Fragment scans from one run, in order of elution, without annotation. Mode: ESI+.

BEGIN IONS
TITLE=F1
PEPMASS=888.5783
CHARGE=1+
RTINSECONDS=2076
297.6857 66
455.4506 176
456.4504 231
524.4159 122
615.3369 64
702.7004 61
703.6704 999
770.5630 97
790.6855 61
800.6001 741
801.6160 629
814.6367 215
829.6471 111
830.5511 111
852.6276 82
856.7192 97
857.6682 199
870.7426 277
END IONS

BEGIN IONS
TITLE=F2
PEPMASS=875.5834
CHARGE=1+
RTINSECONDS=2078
362.2121 114
552.4629 109
690.0010 214
690.7280 999
756.0459 136
770.5858 105
787.5970 159
788.5509 426
789.5701 384
790.5587 401
815.5076 410
829.6708 122
830.5938 189
839.5165 188
843.7648 165
857.6469 676
858.6062 115
875.5933 626
END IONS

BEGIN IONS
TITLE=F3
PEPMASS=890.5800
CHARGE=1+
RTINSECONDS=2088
485.3125 74
513.2778 113
585.5966 69
586.2740 124
606.1743 148
612.3887 65
651.5889 517
705.6125 999
770.6703 65
802.5657 243
803.6642 423
805.5383 114
831.8030 80
845.8187 93
846.6355 76
872.5920 439
873.6685 112
890.5906 555
END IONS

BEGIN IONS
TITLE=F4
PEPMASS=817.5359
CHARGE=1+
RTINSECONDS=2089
176.9915 79
184.0722 999
185.0756 100
195.0017 305
219.1725 48
313.2720 251
385.2711 60
407.2534 35
415.2202 143
425.2638 55
433.2305 483
487.2190 212
505.2292 556
579.2642 41
600.5048 42
632.5665 34
645.4808 48
799.4802 40
END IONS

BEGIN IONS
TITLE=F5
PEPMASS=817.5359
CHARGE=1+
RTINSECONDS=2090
183.9935 94
219.1572 60
361.3298 77
362.2801 67
433.1800 336
487.2967 125
505.2758 553
506.3250 76
573.5000 177
576.2429 230
600.5554 177
631.7543 143
632.5621 771
645.5551 307
688.5042 94
799.5015 999
800.5757 201
817.5380 293
END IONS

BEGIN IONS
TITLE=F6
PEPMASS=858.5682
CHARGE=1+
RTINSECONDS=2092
109.1012 26
110.0207 53
120.9656 188
121.0517 23
137.1786 24
184.0722 233
188.1467 29
196.8003 24
207.9968 999
345.4097 27
351.9882 27
354.0374 23
465.2296 32
487.2215 61
651.5335 191
673.5128 426
725.9321 26
771.4858 635
END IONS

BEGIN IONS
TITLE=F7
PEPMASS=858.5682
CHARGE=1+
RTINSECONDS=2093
207.9539 70
577.9474 16
651.5885 106
655.5327 16
671.4714 17
672.7860 84
673.5476 999
674.5988 17
691.6370 23
760.5659 69
770.5005 20
771.5197 665
772.2140 37
773.6462 22
798.8044 23
822.6554 21
840.0060 27
840.6464 66
END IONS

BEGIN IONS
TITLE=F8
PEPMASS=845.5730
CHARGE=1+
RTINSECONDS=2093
120.9654 70
163.1096 37
179.1045 49
184.0724 316
195.0010 49
217.1582 185
219.1733 999
234.7831 34
260.1634 81
337.2718 49
339.2877 53
346.1752 91
460.2504 73
461.2525 38
488.2304 49
505.2291 105
506.2331 194
507.2368 151
END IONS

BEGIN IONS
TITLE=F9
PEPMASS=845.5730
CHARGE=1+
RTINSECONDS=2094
217.0490 138
219.0977 338
346.1825 185
460.3978 42
505.2410 40
506.2486 81
507.2761 54
508.3839 33
509.2612 44
564.3070 999
576.4399 82
632.2419 699
660.6622 215
688.3942 104
744.5426 35
782.3707 64
827.5981 115
845.5753 59
END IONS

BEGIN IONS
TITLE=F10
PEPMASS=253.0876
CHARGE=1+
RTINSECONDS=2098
109.1131 32
141.0071 67
151.1039 26
155.1308 27
161.1152 28
165.2146 39
169.0870 67
175.0276 62
177.0619 65
179.0168 29
193.0110 194
194.9907 734
196.0586 36
197.2197 133
207.2266 76
210.9747 763
235.1729 999
236.0091 43
END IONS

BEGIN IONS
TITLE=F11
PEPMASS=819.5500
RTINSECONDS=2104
337.2111 185
338.2875 140
339.2258 167
340.3042 161
433.2215 192
459.2061 333
481.2022 715
483.1984 53
506.7628 67
507.3832 70
633.7745 172
634.6237 999
756.6675 63
760.6309 67
761.6154 68
774.3969 51
801.4359 349
802.5018 108
END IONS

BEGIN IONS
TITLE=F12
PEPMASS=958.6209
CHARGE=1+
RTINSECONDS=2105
548.6870 145
599.5042 144
623.6443 382
696.3363 172
698.7042 130
737.6376 152
773.6992 205
818.5360 224
819.4020 138
828.2762 144
871.6342 203
873.5621 139
896.0223 160
900.6891 290
901.6569 154
926.7424 209
940.5961 999
941.2385 214
END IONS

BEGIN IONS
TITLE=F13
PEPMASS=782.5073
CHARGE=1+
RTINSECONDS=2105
124.9994 16
146.9807 14
184.0723 619
203.1415 19
219.1731 999
234.1834 13
260.1631 519
303.1686 216
346.1745 327
END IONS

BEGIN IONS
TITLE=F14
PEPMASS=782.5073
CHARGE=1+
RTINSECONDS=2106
184.0063 72
219.1219 44
244.0758 19
260.1517 341
261.0999 16
303.1707 102
346.1786 356
562.7074 12
564.3593 999
565.3066 16
597.6868 11
641.5989 26
723.5951 51
764.6979 19
END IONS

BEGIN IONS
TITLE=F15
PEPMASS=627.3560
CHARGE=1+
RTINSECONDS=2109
195.0275 232
203.1356 40
267.0953 23
269.2882 73
341.2577 999
371.3926 28
442.2875 30
520.1973 28
551.3433 26
564.5223 58
566.8087 21
569.3531 39
571.4168 31
581.5457 21
582.3417 41
608.6725 53
609.4280 99
610.3512 59
END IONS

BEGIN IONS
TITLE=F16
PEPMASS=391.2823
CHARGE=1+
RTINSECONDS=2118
71.0943 130
113.0702 355
123.0890 13
148.9678 999
166.9892 232
233.2086 10
260.9485 186
279.1208 968
328.2310 10
346.2402 23
373.2651 63
END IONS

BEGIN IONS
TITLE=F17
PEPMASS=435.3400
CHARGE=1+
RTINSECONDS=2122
95.0851 39
98.9837 999
107.0624 28
109.1006 52
122.0384 25
123.1156 37
141.1026 32
149.0223 111
150.0258 138
188.7790 27
208.9517 53
210.9489 157
212.9456 30
346.0947 26
375.8106 25
401.2055 25
424.9812 24
END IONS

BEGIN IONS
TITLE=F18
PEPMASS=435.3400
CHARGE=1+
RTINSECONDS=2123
127.0426 747
128.0995 706
141.0738 864
142.0597 696
275.1604 417
276.1323 653
277.1328 759
288.9611 318
290.1075 848
291.1298 999
294.1791 200
295.1905 333
308.2126 268
309.2052 334
322.9085 695
324.8649 196
379.3145 174
417.3235 715
END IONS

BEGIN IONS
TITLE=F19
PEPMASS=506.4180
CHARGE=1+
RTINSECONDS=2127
123.1246 34
155.1164 97
307.3275 39
376.3383 45
412.8230 33
418.4644 30
433.4551 52
443.1483 139
444.3880 33
446.3007 41
447.4916 34
448.3854 37
461.3071 999
462.5045 42
463.3541 39
471.2980 64
488.4446 206
489.5087 180
END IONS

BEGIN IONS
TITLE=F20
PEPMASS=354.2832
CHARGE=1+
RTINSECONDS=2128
103.0405 999
175.0926 774
266.9753 15
294.2826 13
309.2617 30
318.3812 13
336.1912 87
337.2097 372
END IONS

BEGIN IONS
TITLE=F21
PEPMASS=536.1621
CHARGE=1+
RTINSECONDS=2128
100.1116 17
147.0648 38
149.0441 551
167.0544 120
221.0831 116
223.0620 112
225.0413 37
239.0941 49
281.0497 795
283.0277 17
299.0602 999
326.9637 64
341.0163 93
344.9745 230
355.0668 22
359.0266 173
415.0344 460
503.1055 34
END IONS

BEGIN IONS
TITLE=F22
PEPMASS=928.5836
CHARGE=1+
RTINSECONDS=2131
268.9785 25
286.9887 999
287.9919 154
304.9999 40
373.2053 11
509.1986 20
510.2068 18
600.2615 11
650.2738 14
664.4911 12
672.2543 15
766.4373 19
END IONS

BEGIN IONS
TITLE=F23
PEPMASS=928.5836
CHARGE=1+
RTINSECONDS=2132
286.9193 380
288.0005 64
510.3183 12
599.6065 11
623.5175 999
624.4934 21
664.5641 58
671.4519 11
672.4110 17
766.5145 11
841.5665 16
868.6597 13
883.5869 37
910.7084 19
END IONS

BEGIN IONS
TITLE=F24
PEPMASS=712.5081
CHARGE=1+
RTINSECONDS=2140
211.0580 403
263.3011 500
319.3701 448
375.3006 363
394.4675 268
429.9309 315
449.4712 341
558.3766 538
576.6301 999
613.5582 282
614.5475 544
625.3148 281
638.5660 324
649.5903 857
654.4073 387
667.5206 586
694.6422 693
695.6528 812
END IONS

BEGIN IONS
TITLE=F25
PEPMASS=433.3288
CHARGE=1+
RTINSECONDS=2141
83.1047 13
85.0894 297
99.0864 146
127.0498 662
141.0576 627
148.9542 95
166.9279 15
261.1342 11
273.8677 11
275.0663 901
287.2635 11
289.0417 999
293.1692 197
307.1234 219
320.8846 40
322.9464 17
END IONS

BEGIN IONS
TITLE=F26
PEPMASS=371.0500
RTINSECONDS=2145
129.0647 73
147.0125 71
161.0703 24
195.0065 240
203.0551 23
237.0904 30
241.2430 98
259.1720 325
287.0875 23
295.0038 119
311.0446 77
325.3095 37
326.3030 32
329.0191 999
352.4140 41
353.1509 242
354.1750 23
355.0788 221
END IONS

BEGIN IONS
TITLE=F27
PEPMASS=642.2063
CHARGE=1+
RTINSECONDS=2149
100.1117 84
128.1623 40
149.0439 48
192.0604 37
219.7586 36
221.0839 56
223.0620 117
237.0778 505
255.2458 38
269.2472 47
281.0502 150
285.0076 330
299.0606 218
341.0162 85
355.0678 999
359.0264 195
371.0992 76
429.0877 86
END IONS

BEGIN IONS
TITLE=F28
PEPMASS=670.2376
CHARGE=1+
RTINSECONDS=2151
207.0270 50
223.0134 135
355.0697 999
369.1656 65
370.3599 37
371.0963 778
407.1402 60
408.2014 37
429.1489 44
445.1163 435
463.1839 145
464.2385 71
571.5029 46
577.0818 86
591.8511 45
593.1342 910
607.2448 176
652.4174 52
END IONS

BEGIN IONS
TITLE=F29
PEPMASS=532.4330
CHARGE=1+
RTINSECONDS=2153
123.1624 45
211.1699 59
327.2596 33
427.3633 41
431.2880 138
433.4099 842
435.0711 49
451.5013 46
469.3606 187
473.3082 36
486.5421 62
487.3464 999
488.1533 56
496.1848 36
497.3321 43
511.6049 55
514.4844 400
515.4207 410
END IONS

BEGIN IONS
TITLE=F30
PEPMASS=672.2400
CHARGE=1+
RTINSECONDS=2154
207.0596 59
222.9727 105
224.9945 54
355.0585 357
356.0471 281
357.0328 641
371.0734 298
372.0655 215
373.0520 530
431.0458 54
445.1980 80
446.1496 93
447.0739 419
573.4638 51
579.2117 67
594.4539 203
595.1725 999
609.1628 240
END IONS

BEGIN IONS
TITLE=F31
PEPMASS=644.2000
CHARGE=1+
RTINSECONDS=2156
207.0009 25
223.0506 82
224.0586 27
225.0714 37
355.0771 123
356.0870 90
357.0601 215
371.0798 171
372.0833 122
373.0882 280
445.0921 59
446.1543 58
447.1238 198
579.1271 63
593.5799 25
595.0932 999
609.2136 142
626.6541 21
END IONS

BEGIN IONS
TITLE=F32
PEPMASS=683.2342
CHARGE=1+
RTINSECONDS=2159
195.1425 179
498.4869 330
559.6590 169
585.6666 223
588.6858 158
602.6302 275
606.5469 220
609.1481 273
619.6111 188
620.6193 311
624.4771 780
625.4960 336
637.6170 486
638.4838 999
640.4631 162
647.0506 218
664.6992 324
665.5073 833
END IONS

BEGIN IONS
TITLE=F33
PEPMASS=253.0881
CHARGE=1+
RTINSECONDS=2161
121.1503 59
123.1199 59
141.1160 36
147.0316 40
151.1253 94
155.0790 39
165.2049 66
169.0787 92
181.1497 46
189.2281 54
193.1306 130
195.0024 787
197.1367 126
207.1613 118
211.0023 812
217.1437 222
235.1509 999
235.9647 44
END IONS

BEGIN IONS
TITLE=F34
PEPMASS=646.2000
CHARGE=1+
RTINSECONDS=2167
225.0495 48
356.1981 48
357.0631 222
358.0574 74
359.1284 133
372.0725 60
373.1010 240
374.1016 106
375.1283 140
447.1411 99
448.1407 66
449.1049 152
581.2064 78
596.5311 165
597.1680 999
611.2521 167
627.8616 53
628.5942 63
END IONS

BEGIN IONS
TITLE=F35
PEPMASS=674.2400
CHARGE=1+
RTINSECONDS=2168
224.9611 114
355.1085 113
356.0206 195
357.0180 499
357.9901 245
359.0009 293
372.0692 114
373.0363 428
374.0241 127
375.1345 232
447.1809 154
448.0721 117
449.1848 201
581.0765 130
596.2715 251
597.1475 999
611.1844 229
656.5787 142
END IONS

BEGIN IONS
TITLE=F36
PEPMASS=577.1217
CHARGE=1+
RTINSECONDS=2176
181.0440 120
221.1539 239
239.2658 149
265.2962 409
281.0247 167
355.0341 417
369.2524 142
415.2082 152
501.4861 193
502.4824 172
503.3934 128
517.3524 311
519.2109 180
533.5262 98
541.4606 125
558.5541 432
559.5698 999
560.4916 276
END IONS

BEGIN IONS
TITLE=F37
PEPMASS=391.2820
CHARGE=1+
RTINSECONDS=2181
113.1052 363
149.0046 999
167.0215 168
233.0874 24
261.0368 211
279.1557 963
333.2862 13
346.3124 20
349.2978 10
373.4163 55
END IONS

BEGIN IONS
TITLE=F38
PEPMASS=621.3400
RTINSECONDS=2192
149.0355 20
161.0953 37
173.0353 26
225.0665 204
229.0976 142
239.0819 186
271.2042 11
275.0584 10
281.1288 46
285.1600 23
295.1447 26
337.1914 98
351.2072 18
415.1778 347
433.1519 29
509.1825 14
565.2821 23
621.3448 999
END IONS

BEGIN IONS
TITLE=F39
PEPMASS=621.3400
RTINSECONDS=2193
161.0914 45
173.0602 25
224.9895 142
229.0393 88
239.0323 144
271.1833 19
281.1049 48
285.2083 22
295.1007 29
335.1117 24
337.1758 146
351.1870 34
415.1763 999
416.0968 60
433.2199 35
509.1833 80
565.2805 328
603.4330 23
END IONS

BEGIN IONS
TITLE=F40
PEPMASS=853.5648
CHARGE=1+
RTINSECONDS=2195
231.0181 148
287.0106 414
313.2961 140
341.3506 126
387.2091 209
525.2456 188
591.5690 142
623.5735 999
668.6223 586
699.5992 243
754.7449 202
766.5792 372
793.5050 216
794.6753 230
795.5946 259
808.7649 215
835.4397 292
836.5339 218
END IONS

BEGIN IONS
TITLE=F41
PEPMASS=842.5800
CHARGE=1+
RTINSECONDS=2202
313.2554 26
314.2678 16
549.5988 25
623.6079 157
624.6006 495
625.5863 999
626.3625 18
627.0678 17
655.6337 27
656.6820 46
657.6501 316
702.6130 17
761.6223 25
779.6659 21
796.6235 16
797.6252 30
823.6875 17
824.6193 54
END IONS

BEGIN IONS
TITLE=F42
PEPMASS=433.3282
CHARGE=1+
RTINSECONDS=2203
99.1022 94
127.0547 452
141.0188 509
148.9607 151
275.0686 900
275.9650 12
289.0589 999
293.1168 134
307.2010 131
320.9552 35
322.9458 17
415.4196 11
END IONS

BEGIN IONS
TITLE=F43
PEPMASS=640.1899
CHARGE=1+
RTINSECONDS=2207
281.0178 706
297.1171 999
298.9408 278
355.1813 307
373.1306 153
455.4467 133
559.5590 92
576.6659 110
577.5378 286
582.0914 104
583.3268 429
584.3302 85
593.5201 62
594.4993 240
595.2836 652
621.7014 235
622.5383 226
623.5802 147
END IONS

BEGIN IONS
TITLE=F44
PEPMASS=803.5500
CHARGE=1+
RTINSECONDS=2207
106.0557 51
133.0836 51
184.0722 529
211.8177 40
219.1727 999
220.1761 579
221.1797 178
240.1907 48
251.3156 57
277.6906 42
360.8208 45
364.2933 52
542.0907 59
579.4666 43
665.4462 54
687.9006 52
END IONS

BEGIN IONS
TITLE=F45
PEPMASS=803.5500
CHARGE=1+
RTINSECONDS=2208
183.9986 19
203.1719 62
204.1089 31
219.1405 999
220.1060 733
221.0899 170
561.0416 59
562.2740 45
617.3759 32
618.4501 60
673.2172 17
674.4230 30
729.8557 55
730.4943 105
743.6055 17
754.6193 38
784.9039 65
786.3866 766
END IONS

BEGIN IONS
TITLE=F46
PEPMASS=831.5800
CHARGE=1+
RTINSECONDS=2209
117.0755 20
118.1229 18
184.0722 192
195.0347 112
207.9964 26
219.1730 999
220.1763 727
221.1794 123
226.1874 20
283.0176 74
393.7469 19
434.7370 19
453.2550 20
527.1933 20
549.4808 26
637.3487 29
687.4570 20
723.7475 20
END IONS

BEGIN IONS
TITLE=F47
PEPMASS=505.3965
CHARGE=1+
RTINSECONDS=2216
195.0503 120
265.1974 72
281.1041 166
283.1143 178
369.2870 80
417.1378 117
424.2709 74
431.4876 84
442.2583 112
445.4941 263
447.2116 279
459.3912 180
460.3125 707
470.5500 107
487.5378 999
488.4355 298
489.2297 136
496.7945 130
END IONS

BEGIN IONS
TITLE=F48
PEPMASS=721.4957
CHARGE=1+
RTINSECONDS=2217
184.0701 999
185.0040 479
311.3502 211
377.2684 177
534.4126 152
536.1300 181
548.6948 296
549.5554 416
578.6108 271
595.5763 211
598.8499 148
616.6830 154
622.3380 681
623.5107 385
658.5280 244
661.5145 185
676.5431 259
703.5013 944
END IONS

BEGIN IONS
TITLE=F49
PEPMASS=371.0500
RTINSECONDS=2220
128.9339 67
147.0297 70
194.9522 240
203.0766 24
241.0694 99
259.1194 230
286.9258 27
294.9454 112
311.0625 88
312.9688 19
325.2473 34
326.3153 19
328.9517 999
329.8379 25
352.2868 38
353.0688 233
354.2872 30
355.0451 155
END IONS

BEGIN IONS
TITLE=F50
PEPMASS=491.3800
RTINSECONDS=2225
428.0797 21
431.4857 13
433.3159 17
435.3680 22
445.4235 134
446.3349 999
473.3161 140
474.4109 17
END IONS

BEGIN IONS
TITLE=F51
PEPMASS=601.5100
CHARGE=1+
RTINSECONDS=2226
203.0928 41
204.2238 17
269.2168 55
270.2701 66
271.1624 18
288.1919 15
299.1557 24
313.2017 463
314.2116 999
315.2241 560
344.3065 25
345.4286 18
368.3251 16
437.3983 19
541.3732 14
556.4150 18
583.4955 49
584.5002 41
END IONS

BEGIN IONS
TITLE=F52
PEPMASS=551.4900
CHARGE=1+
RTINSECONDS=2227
135.1213 118
136.1203 109
137.0896 107
219.2252 197
220.1413 166
237.1781 727
238.1304 999
239.2092 848
240.2417 458
241.2421 182
295.2479 165
476.4909 151
477.3984 221
495.4512 137
506.4364 109
515.5256 128
533.4436 396
534.2565 283
END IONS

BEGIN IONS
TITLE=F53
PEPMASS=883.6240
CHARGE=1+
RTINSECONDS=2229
100.1116 245
265.0041 40
267.1568 35
283.0173 999
284.0207 307
285.0221 225
311.2359 45
313.2723 120
314.2754 38
319.1858 27
367.2580 48
446.1563 33
457.0865 31
466.1385 26
601.5092 123
621.4854 30
622.4800 37
623.4922 138
END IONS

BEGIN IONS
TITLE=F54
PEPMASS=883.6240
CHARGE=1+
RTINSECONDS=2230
282.9574 118
284.0374 50
284.9713 30
311.2401 18
367.2990 18
446.0781 18
578.5876 21
601.5413 51
621.5085 131
622.5144 216
623.5306 999
624.4846 32
641.5444 33
664.3796 17
665.3922 44
698.6854 24
711.6368 18
865.6655 52
END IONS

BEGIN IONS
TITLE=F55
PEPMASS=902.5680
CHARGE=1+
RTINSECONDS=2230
107.8640 47
114.8951 48
169.9063 47
184.0718 83
286.9885 999
300.1903 48
320.2707 54
372.3652 54
519.1498 56
688.8113 50
708.1763 49
708.2500 50
718.9058 57
741.4452 70
745.3763 61
774.1625 66
815.4418 105
END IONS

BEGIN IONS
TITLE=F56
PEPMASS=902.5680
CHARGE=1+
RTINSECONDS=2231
286.9150 999
455.3968 91
456.4720 49
469.4228 76
470.4129 153
599.4147 31
647.1963 73
649.5648 57
717.7008 36
730.8302 33
815.5073 55
817.6455 61
839.6693 34
842.6669 112
844.6826 125
873.4612 41
884.7349 193
885.7252 63
END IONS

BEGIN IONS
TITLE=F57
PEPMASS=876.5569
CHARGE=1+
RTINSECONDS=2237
184.1547 194
447.4075 157
577.6229 245
615.9899 173
616.6322 392
632.6816 602
691.6393 849
756.6650 183
789.5989 390
802.5470 225
806.7046 205
816.6158 186
817.6141 166
831.6606 198
832.6692 156
842.5875 213
858.6735 999
859.8712 203
END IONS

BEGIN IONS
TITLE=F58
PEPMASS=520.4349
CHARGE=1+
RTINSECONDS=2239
155.1701 81
169.1239 69
184.1606 73
307.2411 67
390.3096 111
419.4670 61
433.3266 97
457.1957 232
461.3640 84
462.3812 152
475.4431 999
476.4651 77
484.5263 70
485.3202 62
501.6124 68
502.4573 940
503.3432 751
504.2106 164
END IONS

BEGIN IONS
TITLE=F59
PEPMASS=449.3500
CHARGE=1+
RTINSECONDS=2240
85.0949 255
99.0827 192
100.1312 111
141.0304 740
142.0776 571
143.1576 173
148.9570 74
289.1560 175
290.0775 540
291.1632 632
307.2065 201
308.1472 797
309.1359 999
313.2012 540
393.1486 135
404.3049 174
431.3235 330
433.1423 60
END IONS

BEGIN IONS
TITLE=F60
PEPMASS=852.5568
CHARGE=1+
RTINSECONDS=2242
599.6436 143
624.6533 100
653.7478 130
666.6288 95
667.5880 974
680.6986 106
698.6923 84
711.8596 142
751.6831 126
765.4026 275
767.1305 86
767.7616 145
776.8226 103
792.4916 113
793.5182 189
794.6299 999
834.5862 548
835.6375 97
END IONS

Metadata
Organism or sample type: Mus musculus
Acquired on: LTQ Orbitrap Velos
Study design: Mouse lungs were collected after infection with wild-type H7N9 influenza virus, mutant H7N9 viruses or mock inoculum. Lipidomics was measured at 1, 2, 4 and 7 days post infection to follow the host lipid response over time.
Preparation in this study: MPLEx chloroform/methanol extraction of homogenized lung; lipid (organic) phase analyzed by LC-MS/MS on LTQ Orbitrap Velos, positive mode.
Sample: material: lung; time: 4 days; method: lipidomics LC-MS/MS positive mode, LTQ Orbitrap Velos
Project: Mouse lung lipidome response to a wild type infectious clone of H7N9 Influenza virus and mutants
